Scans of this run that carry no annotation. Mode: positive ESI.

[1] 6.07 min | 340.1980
97.0649	29
100.1155	12
105.0364	8
112.1133	10
123.0817	9
123.0946	9
135.0797	10
139.0816	10
145.0650	19
162.0916	93
177.0999	10
186.1312	7
234.1948	8
239.1155	8
240.2057	12
244.1678	100
244.1795	51
245.1750	19
245.1835	9
258.1563	12
259.1817	31
323.2779	19

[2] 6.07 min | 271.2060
79.0564	4
88.1123	8
88.1223	8
93.0703	18
96.0879	4
105.0681	4
112.1108	8
115.0544	3
121.1038	8
138.1283	46
161.0968	3
166.1222	21
173.0981	100

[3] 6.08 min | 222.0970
81.0695	4
109.0707	4
123.0833	4
165.0707	23
166.0717	4
179.0917	4
180.0886	5
192.0780	5
205.0652	4
205.0898	4
206.0973	16
207.1046	100
208.1087	13
220.1201	5

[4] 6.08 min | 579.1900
89.0602	12
112.1106	10
133.0903	5
149.0263	100
150.0323	6
193.0490	28
223.1082	7
237.0726	7
281.1038	40
282.1089	9
325.1320	4
335.2143	7
365.8099	5
434.1987	4
435.2350	4
473.1392	10
473.1584	7
481.2224	6
561.3638	6
562.3674	5
572.7198	9
579.1953	7

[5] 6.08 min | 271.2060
58.0673	5
67.0589	6
88.1115	18
93.0706	15
112.1109	5
116.0714	6
121.0904	6
121.1020	13
121.1120	7
123.1163	5
130.0859	7
138.1273	33
138.1331	15
139.1341	8
145.1009	7
161.0987	10
166.1248	23
171.1120	5
173.0972	100
182.1115	5
183.0792	5
196.0822	5

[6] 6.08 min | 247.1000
91.0522	54
93.0665	58
105.0279	47
105.0378	38
105.0711	65
121.0889	54
128.0727	80
134.1115	38
135.0821	50
145.1041	49
147.1187	36
158.1109	35
159.1160	58
166.0844	42
166.1217	50
174.1250	54
187.1485	56
189.1285	37
204.0967	44
218.1004	100
232.1132	68
233.1149	58

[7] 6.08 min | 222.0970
165.0707	11
166.0727	4
166.0829	5
167.0892	4
178.0778	4
190.0731	3
191.0726	4
206.0993	26
207.1060	100
208.1078	18
220.1124	3

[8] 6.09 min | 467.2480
112.1099	7
112.1179	5
114.0917	8
121.0421	24
139.0511	6
193.1273	4
210.1516	5
211.1318	5
266.2108	5
293.2144	4
305.1765	8
385.2529	4
431.2632	7
449.2648	100
450.2704	29

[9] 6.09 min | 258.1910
68.0489	10
83.0875	13
95.0593	34
95.0645	25
146.0956	5
150.1276	42
150.1374	9
157.1008	5
160.1094	5
160.1180	5
172.1112	6
174.1249	4
175.1355	4
176.1401	6
177.1404	100
186.1347	4
188.1456	5
202.1607	8
215.1722	7
228.1795	4
242.1903	6
243.2005	10

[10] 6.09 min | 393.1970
112.1121	51
112.1187	14
123.0816	24
138.0651	16
154.0361	16
160.9956	15
193.0811	17
207.0975	15
235.1346	21
251.1546	15
265.1432	15
289.2348	20
294.2105	15
296.1794	15
305.1722	19
305.2094	44
335.1864	100
365.2281	17
375.2104	25
375.2258	43
375.2442	27
376.2427	17

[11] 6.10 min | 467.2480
112.1067	3
112.1144	11
114.0919	9
121.0363	5
121.0433	17
137.0663	5
139.1120	4
196.1410	4
196.1624	5
211.1366	4
211.1483	5
265.2349	4
297.1722	3
368.2021	4
409.2266	4
431.2490	6
432.2506	3
449.2644	100
450.2148	5
450.2704	25
450.3222	7

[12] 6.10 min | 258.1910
68.0496	18
83.0859	8
95.0615	52
150.1288	45
177.1397	100
201.1495	3
214.1610	4

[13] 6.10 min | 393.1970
100.1141	12
105.0354	26
112.1104	35
112.1181	18
123.0795	16
221.0101	12
221.1210	18
235.1310	21
249.1549	19
250.1658	17
265.1442	19
266.1156	14
305.1713	13
305.2104	36
331.2337	15
333.2234	16
335.1853	100
375.1819	26
375.2076	43
375.2204	34
375.2375	15
376.3215	13

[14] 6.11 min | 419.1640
112.1120	11
114.0975	5
138.1326	3
147.0849	5
166.1274	3
175.0159	100
176.0202	3
227.0387	4
227.0488	9
231.0805	60
232.0878	5
289.0500	14
289.0587	5
320.1845	4
331.1787	3
338.2281	5
345.1123	33
395.2931	3
401.1926	4
401.2496	3
402.3081	6
419.1682	4

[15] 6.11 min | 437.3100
95.0651	20
112.1121	48
155.1113	16
191.1048	15
251.0943	15
251.1271	18
281.1827	17
300.1253	15
319.2348	34
319.2498	38
337.2477	97
338.2280	15
349.2338	19
355.2411	16
355.2603	100
356.1921	33
356.2596	23
379.2097	19
397.1278	72
419.2225	21
419.2400	22
420.2435	17

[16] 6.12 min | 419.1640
112.1123	20
114.0913	5
175.0160	100
227.0418	5
227.0510	13
231.0788	43
232.0823	8
243.1112	4
289.0406	5
289.0575	11
319.2327	4
337.2021	5
345.1096	31
357.2058	4
361.1961	4
370.7015	4
379.2117	5
401.1845	7
401.2246	4
402.2234	4
402.2788	4
419.1662	7

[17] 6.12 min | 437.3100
112.1120	19
112.1174	25
114.0934	10
123.0784	9
165.1406	15
167.1128	9
221.1368	13
249.1142	13
251.1233	10
256.1074	9
307.1477	12
319.2372	41
319.2528	11
337.2522	100
338.2533	15
355.2578	76
356.2735	17
363.2210	12
377.1968	23
379.2169	18
419.2580	9
419.3303	15

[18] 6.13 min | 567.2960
112.1111	31
114.0914	30
114.0975	59
147.0827	37
187.1165	35
229.0531	100
248.7247	78
265.1885	30
277.2254	55
284.2227	30
303.1547	43
356.2394	30
390.3298	29
392.1550	37
435.2984	34
466.6766	56
478.2746	43
483.2924	34
485.2592	30
485.3233	32
509.1344	33
538.3849	34

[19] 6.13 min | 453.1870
112.1130	100
113.0867	39
135.0825	40
144.1086	40
209.0751	70
209.0870	42
211.0944	34
228.1576	26
255.2185	23
268.7029	24
292.2110	25
344.1741	24
365.1376	24
365.2285	35
370.2592	27
372.1985	27
373.2480	56
374.2516	29
389.3173	23
435.2210	30
435.2762	27
436.2372	45

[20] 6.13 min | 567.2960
85.0678	51
112.1126	100
114.0928	62
116.0714	40
123.0803	66
137.0683	37
308.2118	43
377.2140	43
390.1597	36
405.2694	67
418.2712	33
422.1520	40
439.2228	47
461.3409	65
470.2354	45
524.2861	43
549.2397	72
549.3810	59
550.2745	54
550.3218	46
550.3427	38
563.2999	35

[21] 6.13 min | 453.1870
100.1109	52
112.1110	94
112.1184	37
114.0898	35
121.1068	39
196.1432	32
283.2336	38
352.2281	33
352.2664	63
354.2227	52
372.2106	40
372.2271	29
373.2516	78
380.7272	49
393.2277	30
407.2547	43
417.2693	52
435.2288	32
435.2624	39
436.2563	100
436.2790	40
436.3307	39

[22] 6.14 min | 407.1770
112.1100	46
112.1186	33
114.0914	93
123.0790	30
126.1305	36
192.1445	26
193.0448	41
221.1170	42
282.0862	25
295.1776	24
326.1808	26
347.1919	55
349.1638	42
349.1903	37
349.2048	38
350.2031	37
363.2128	27
389.2102	59
389.2344	100
389.2552	34
390.2085	34
390.3027	30

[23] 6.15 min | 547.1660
112.1133	4
277.0902	11
307.1008	9
337.1154	17
367.1225	22
397.1333	31
427.1433	37
428.1475	6
457.1521	59
458.1556	4
487.1656	80
488.1629	6
488.1828	7
517.1761	100
518.1724	17
518.1951	12
529.2767	3

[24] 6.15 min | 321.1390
107.0856	64
119.0488	37
120.0777	70
121.1058	83
123.0811	68
124.0440	53
132.0805	46
135.0804	38
190.1295	40
193.1777	46
194.1593	34
201.1255	100
239.1683	38
240.1324	46
240.1405	51
250.1166	40
259.1686	51
263.1237	40
263.1419	42
263.1637	50
276.2033	38
304.2309	38

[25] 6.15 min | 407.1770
112.1069	23
112.1157	87
126.1278	20
135.1244	20
149.0206	39
193.0542	100
209.1687	20
279.1594	30
307.1522	22
308.2234	35
309.7159	24
319.1944	32
347.1859	40
348.1866	28
349.1573	30
349.1940	25
349.2064	50
389.1935	27
389.2332	38
390.2985	25
390.3365	21
407.1737	75

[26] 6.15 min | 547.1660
112.1124	3
277.0921	6
307.1028	5
337.1089	8
337.1232	4
367.1215	18
368.1271	4
397.1341	27
398.1468	4
427.1447	35
428.1485	5
457.1542	52
458.1582	5
487.1648	72
488.1695	9
517.1742	100
518.1821	13

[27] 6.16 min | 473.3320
105.0343	38
112.1120	60
114.0916	45
135.0843	37
145.0756	34
173.1317	53
173.1404	34
233.1618	41
341.2535	39
343.2376	34
362.1876	36
369.7723	40
373.1615	41
374.2257	50
391.2577	36
392.1921	36
392.2411	44
433.2191	54
455.2610	33
456.2703	52
456.2957	56
456.3238	100

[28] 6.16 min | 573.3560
89.0556	42
112.1138	100
114.0914	42
119.0886	33
133.0838	64
177.0552	51
187.1065	32
187.1193	48
191.1152	37
215.1078	30
242.1486	40
335.1152	42
345.1877	30
387.2208	29
442.2633	28
466.3331	33
492.4016	46
514.1299	28
516.2657	71
530.4144	33
555.3917	81
556.2562	59

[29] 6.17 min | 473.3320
105.0378	17
112.1121	33
112.1170	12
114.0934	13
126.1368	18
133.1010	13
175.1489	14
189.1619	15
190.1256	11
308.1933	13
317.2026	15
319.1501	17
355.2224	14
371.1841	10
392.2665	18
413.3199	16
455.2644	10
455.2822	13
455.3242	17
455.3409	11
456.2095	11
473.3260	100

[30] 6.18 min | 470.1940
105.0339	31
108.0451	12
108.0807	11
112.1114	5
126.0566	11
190.1235	7
208.1339	11
230.0854	3
248.0925	8
312.1635	3
330.1720	8
452.2075	100
453.2108	23

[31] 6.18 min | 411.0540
100.1145	13
103.0760	7
112.1135	30
112.1194	12
114.0916	11
114.0984	18
166.1224	11
179.1264	8
210.1496	8
247.1095	8
289.0685	100
294.2165	9
294.2439	8
329.1895	17
329.2527	7
330.1998	8
330.2271	9
351.2097	7
353.1926	7
354.1940	7
393.2580	7
393.2917	7

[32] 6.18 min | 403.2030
105.0327	28
112.1155	37
114.0923	35
119.0930	23
125.0632	23
191.0731	22
202.0908	31
219.0947	27
303.1690	42
304.1949	26
322.1935	40
322.2137	41
322.2313	26
331.2077	23
331.2179	32
343.1552	31
343.2128	100
345.1728	42
363.1829	32
385.3005	24
386.2444	22
387.1923	36

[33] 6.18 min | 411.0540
59.0506	7
83.0863	6
112.1131	17
114.0922	28
117.0655	6
142.0883	7
143.0610	6
145.0266	10
159.1290	7
162.0957	6
184.1800	8
205.1077	6
210.1463	6
220.1932	7
253.1467	6
266.2198	8
289.0700	100
290.0713	19
296.2271	6
329.1940	8
351.2162	9
393.3308	9

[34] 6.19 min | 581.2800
86.0961	21
120.0825	26
142.0873	93
146.0595	46
231.1507	47
259.1369	28
259.1466	100
265.0952	15
275.1428	32
282.1182	30
287.0113	14
287.1329	18
288.0779	41
295.1612	18
299.1428	17
352.7837	15
355.2461	13
359.1307	15
368.3044	28
564.3418	19
572.7950	15
581.2737	55

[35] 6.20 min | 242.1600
103.0619	5
157.1014	6
158.1149	7
170.1000	23
171.1037	7
171.1147	11
184.1095	9
185.1220	25
186.1265	10
198.1305	20
199.1365	80
200.1355	25
200.1499	10
212.1443	100
213.1489	63
213.1593	24
214.1550	14
224.1532	6
226.1628	51
226.1791	12
227.1688	75
228.1659	18

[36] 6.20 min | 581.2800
86.0948	47
91.0530	37
112.1126	56
120.0804	61
142.0859	94
146.0610	65
259.1385	42
259.1489	100
275.1422	39
278.0804	61
287.1404	56
288.0726	46
295.1747	58
318.1213	47
332.2639	38
381.7097	41
431.9425	48
482.3365	38
544.4646	43
563.2863	41
563.3058	35
564.3037	57

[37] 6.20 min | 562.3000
112.1115	48
114.0967	55
123.0840	55
149.0267	36
207.0740	56
222.1123	42
226.1749	36
254.2135	40
265.1238	43
281.1243	36
286.1311	45
357.2379	41
359.7257	56
380.2236	52
389.1262	38
397.3184	68
429.2256	63
496.3022	53
534.3763	38
544.3063	74
545.3209	100
554.3145	47

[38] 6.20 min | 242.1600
167.0834	4
170.0913	7
170.0999	9
170.1115	7
172.1176	9
173.1384	7
184.1067	4
184.1158	21
185.0996	10
185.1241	41
198.1310	14
199.1378	100
200.1404	15
201.0695	5
212.1438	70
212.1532	23
213.1521	66
214.1584	12
226.1627	38
227.1667	63
227.1797	15
228.1735	4

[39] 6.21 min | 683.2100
683.2224	100
683.2914	2
683.3185	1
683.3492	2
683.4205	22
683.4742	1
683.5054	1

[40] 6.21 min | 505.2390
112.1168	23
222.0773	22
236.1325	13
237.1588	14
250.1358	13
281.1486	14
303.1989	13
323.2390	13
333.1960	16
347.2046	28
387.2835	15
405.2086	100
406.2184	25
419.2175	36
419.2350	34
433.2520	13
444.3425	13
445.2141	21
447.2294	21
467.2411	16
488.2563	17
488.2753	34

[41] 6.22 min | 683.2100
325.1114	65
522.0959	67
581.9810	81
666.3812	85
680.8123	100

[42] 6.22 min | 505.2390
112.1130	17
120.0803	7
126.1328	6
210.1382	7
265.0953	6
273.1367	9
285.1690	6
303.1495	8
311.1201	6
347.2008	10
357.2197	5
405.2124	100
406.2101	19
407.2249	5
419.2298	26
433.2429	6
438.9366	6
448.2443	5
487.2415	10
487.2925	8
487.3217	5
488.3743	6

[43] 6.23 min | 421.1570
157.0489	4
157.0844	25
207.0670	5
215.0934	4
305.1006	33
381.1313	100

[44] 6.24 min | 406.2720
112.1179	40
317.1816	39
325.1631	42
347.1884	55
349.1623	63
349.1968	96
365.1601	43
389.1959	96
389.2341	100

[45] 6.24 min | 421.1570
112.1183	3
129.0561	3
149.0221	6
157.0518	10
157.0843	39
207.0648	7
215.0939	7
273.1675	4
305.1003	60
306.1058	7
363.1783	4
381.1305	100

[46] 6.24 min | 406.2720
100.1127	63
114.0923	100
193.0873	81
251.1528	63
276.1854	71
279.1568	75
325.1665	66
345.2027	81
347.1816	76
349.1598	70
349.2034	69
388.2084	58
389.1689	66
389.2133	65
389.2318	89

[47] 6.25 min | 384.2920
112.1118	12
114.0916	80
121.1073	11
125.0996	8
138.1270	29
145.0727	6
165.1042	5
166.1239	100
169.0862	4
177.1071	4
193.1275	4
215.1419	4
216.1107	6
218.2013	5
254.2192	21
256.2322	5
284.1673	4
303.1222	4
303.1663	4
303.2124	9
335.2366	6
384.2889	7

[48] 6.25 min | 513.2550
97.0760	26
98.0669	35
105.0357	34
112.1125	69
115.0751	33
135.0784	28
147.1023	32
184.1425	24
207.0706	39
208.1743	26
235.1101	25
263.1812	28
285.1345	64
291.0807	30
349.2018	28
376.2420	24
391.1003	100
391.1140	51
392.1032	30
398.2091	25
496.2552	38
496.2805	24

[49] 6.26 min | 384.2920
88.1150	8
96.0826	8
109.1000	10
112.1051	8
112.1138	26
114.0913	82
138.1265	21
138.1359	12
151.0405	23
166.1222	100
173.0990	11
253.0932	11
253.2369	17
254.2123	23
289.1923	9
302.1734	11
302.2173	9
303.1703	9
303.1855	10
325.1906	8
343.1860	8
357.2105	8

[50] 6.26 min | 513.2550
111.0411	19
112.1067	21
112.1152	51
114.0984	24
116.0292	19
220.1742	27
269.0688	24
312.1930	19
330.1829	46
351.2155	20
363.1805	21
365.2508	20
391.0994	100
391.1141	25
392.1045	30
441.8167	29
454.2279	28
468.2212	30
470.2605	21
496.1381	19
496.2516	21
496.2821	42

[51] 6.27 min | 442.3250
87.0421	5
87.0488	6
101.0618	4
111.0492	4
112.1135	100
113.1142	3
113.1212	6
199.1260	3
265.1121	5
442.3309	5

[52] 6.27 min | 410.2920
83.0845	20
97.1071	19
100.1123	30
112.1124	71
112.1197	30
114.0905	33
133.1026	19
142.1204	29
144.0780	33
198.1821	35
198.1923	28
224.1898	20
224.2051	100
284.2280	42
293.2042	26
293.2296	42
296.2198	56
310.2331	35
329.1863	24
351.6884	29
353.1918	19
392.3269	24

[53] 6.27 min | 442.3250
87.0454	5
101.0578	5
109.0678	4
112.1130	100
113.1178	5
113.1258	4
123.0858	3
161.1373	4
173.1414	3
203.1456	3
271.1349	3
316.1482	3
382.2946	3
424.3003	4
424.3143	4
425.2882	4
442.3224	21

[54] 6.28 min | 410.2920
112.1155	100
140.1172	18
149.0249	23
184.1417	19
198.1853	29
210.1488	27
211.1428	22
224.2008	71
247.1236	17
284.2206	25
292.2402	26
293.1774	17
293.2104	43
296.2376	18
310.2400	35
328.2552	19
329.1888	26
369.1942	30
392.2180	21
392.3178	25
392.3334	23
393.2270	25

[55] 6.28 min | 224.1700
79.0538	14
83.0863	100
84.0912	24
91.0530	13
97.1000	50
98.1035	17
100.1124	81
105.0726	30
107.0866	16
123.0800	14
125.0955	79
141.0698	19
142.1144	16
142.1230	71
143.0465	14
169.1030	28
181.0740	17
181.1012	15
182.0941	17
208.1132	48
209.1230	86
210.1275	24

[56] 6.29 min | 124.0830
65.0384	11
77.0363	40
77.0414	17
78.0413	9
79.0555	51
80.0533	51
81.0536	9
81.0577	10
82.0623	35
82.0680	32
83.0748	17
91.0539	45
91.0649	24
94.0630	37
94.0689	45
94.0753	23
96.0816	42
98.0179	14
107.0845	12
108.0834	100
109.0701	17
109.0904	12

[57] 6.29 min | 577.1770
112.1107	3
211.1463	3
277.0931	4
307.1016	6
337.1122	6
367.1288	5
397.1318	13
397.1521	8
427.1396	18
457.1550	31
487.1659	44
517.1749	53
518.1770	8
547.1873	100
548.1881	7

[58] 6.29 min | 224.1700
79.0583	9
81.0736	10
83.0860	25
95.0649	10
95.0867	11
97.1039	29
97.9681	12
100.0758	14
100.1098	9
125.0944	12
155.0971	10
156.0873	10
179.0755	9
180.0814	12
181.0914	13
195.1115	15
196.1107	12
208.1111	35
209.0964	9
209.1079	31
209.1213	100
210.1334	17

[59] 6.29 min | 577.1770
307.1029	5
337.1103	6
367.1255	11
383.1150	3
397.1325	11
427.1411	18
427.1576	7
457.1556	23
458.1541	3
478.2717	4
487.1656	33
488.1629	5
517.1775	57
518.1805	13
547.1859	100
548.1762	5
548.2051	11

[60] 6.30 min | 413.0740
105.0369	13
112.1123	8
114.0941	17
149.0256	100
169.0948	14
178.1009	15
183.1999	9
190.1297	11
196.1730	9
208.0638	9
259.0953	8
266.2223	9
322.1922	8
331.1402	13
331.1754	9
331.2045	19
332.1875	10
353.2347	9
373.1733	10
373.2030	25
395.1807	13
395.2156	8

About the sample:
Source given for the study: cover crops
Preparation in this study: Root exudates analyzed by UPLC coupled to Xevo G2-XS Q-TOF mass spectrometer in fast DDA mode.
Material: root exudate
Study: CoverCrop RootExudates LCMS/MS DDA
Tags: cover crops
